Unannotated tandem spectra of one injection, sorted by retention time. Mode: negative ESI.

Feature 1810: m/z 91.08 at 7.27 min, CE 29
strong (>30%): 90.72
weak (<5%): 88.86

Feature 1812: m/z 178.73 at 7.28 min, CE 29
strong (>30%): 134.83
medium (5-30%): 160.85
weak (<5%): 88.78 118.91 142.85 178.87

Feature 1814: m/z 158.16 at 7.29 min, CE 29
strong (>30%): 157.99
weak (<5%): 96.94 111.08 111.85 112.78 113.96 138.97

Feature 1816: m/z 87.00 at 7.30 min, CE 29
strong (>30%): 86.84
medium (5-30%): 85.85

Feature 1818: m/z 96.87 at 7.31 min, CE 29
strong (>30%): 96.79
weak (<5%): 52.75

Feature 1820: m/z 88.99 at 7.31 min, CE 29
strong (>30%): 88.76
medium (5-30%): 87.86

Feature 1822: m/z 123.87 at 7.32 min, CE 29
strong (>30%): 61.79 79.79 123.80
medium (5-30%): 79.16 103.91 104.86
weak (<5%): 59.70 92.83

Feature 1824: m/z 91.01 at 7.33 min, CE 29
strong (>30%): 90.74
weak (<5%): 88.84

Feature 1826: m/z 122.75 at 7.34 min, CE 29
strong (>30%): 122.85
medium (5-30%): 59.80 103.83
weak (<5%): 58.72 77.87 93.86 105.06

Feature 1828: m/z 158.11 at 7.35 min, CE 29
strong (>30%): 158.13
weak (<5%): 97.02 112.98 113.96 114.91 130.07 138.96 139.86 140.88

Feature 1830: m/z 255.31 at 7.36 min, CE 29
strong (>30%): 255.28
medium (5-30%): 209.05 211.11 212.78 230.76 237.08 237.93 241.94 243.01
weak (<5%): 247.74

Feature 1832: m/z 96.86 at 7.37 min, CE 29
strong (>30%): 96.72
weak (<5%): 52.71

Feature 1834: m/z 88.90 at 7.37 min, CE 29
strong (>30%): 88.75
weak (<5%): 70.91

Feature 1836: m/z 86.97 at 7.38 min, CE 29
strong (>30%): 86.73
medium (5-30%): 85.77

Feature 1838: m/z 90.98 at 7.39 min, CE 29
strong (>30%): 90.82
weak (<5%): 88.76

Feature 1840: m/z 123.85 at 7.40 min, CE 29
strong (>30%): 61.75 79.60
medium (5-30%): 104.95 123.90
weak (<5%): 103.94

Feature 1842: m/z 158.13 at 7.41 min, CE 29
strong (>30%): 158.00
weak (<5%): 112.96 115.93 138.93

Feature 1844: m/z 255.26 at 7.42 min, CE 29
strong (>30%): 237.26 255.18
medium (5-30%): 210.03 210.99 230.90 238.21 241.88 244.94 245.94
weak (<5%): 235.90

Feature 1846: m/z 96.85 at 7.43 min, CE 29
strong (>30%): 96.70
weak (<5%): 52.74

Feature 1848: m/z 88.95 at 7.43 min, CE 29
strong (>30%): 88.84
weak (<5%): 74.94

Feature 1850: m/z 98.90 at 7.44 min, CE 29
strong (>30%): 98.65
weak (<5%): 54.70

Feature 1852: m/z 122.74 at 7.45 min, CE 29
strong (>30%): 122.91
medium (5-30%): 93.90 104.02 104.95
weak (<5%): 59.73 77.82

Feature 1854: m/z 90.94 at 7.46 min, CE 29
strong (>30%): 90.84
medium (5-30%): 89.73

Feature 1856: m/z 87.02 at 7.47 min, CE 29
strong (>30%): 86.72
medium (5-30%): 85.75

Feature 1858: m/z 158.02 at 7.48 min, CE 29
strong (>30%): 158.08
weak (<5%): 96.87 110.92 111.91 112.96 115.93 128.80 139.02

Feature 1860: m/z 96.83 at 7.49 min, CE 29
strong (>30%): 96.62
weak (<5%): 52.74

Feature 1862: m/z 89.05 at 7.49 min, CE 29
strong (>30%): 88.74
weak (<5%): 74.92

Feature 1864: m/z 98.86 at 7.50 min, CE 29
strong (>30%): 98.71
weak (<5%): 54.70

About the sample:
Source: Nicotiana tabacum
This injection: strain: White Burley; method: LC-MS negative ion mode, Thermo LTQ; material: leaf
Project: M-CMV infected Nicotiana tabacum
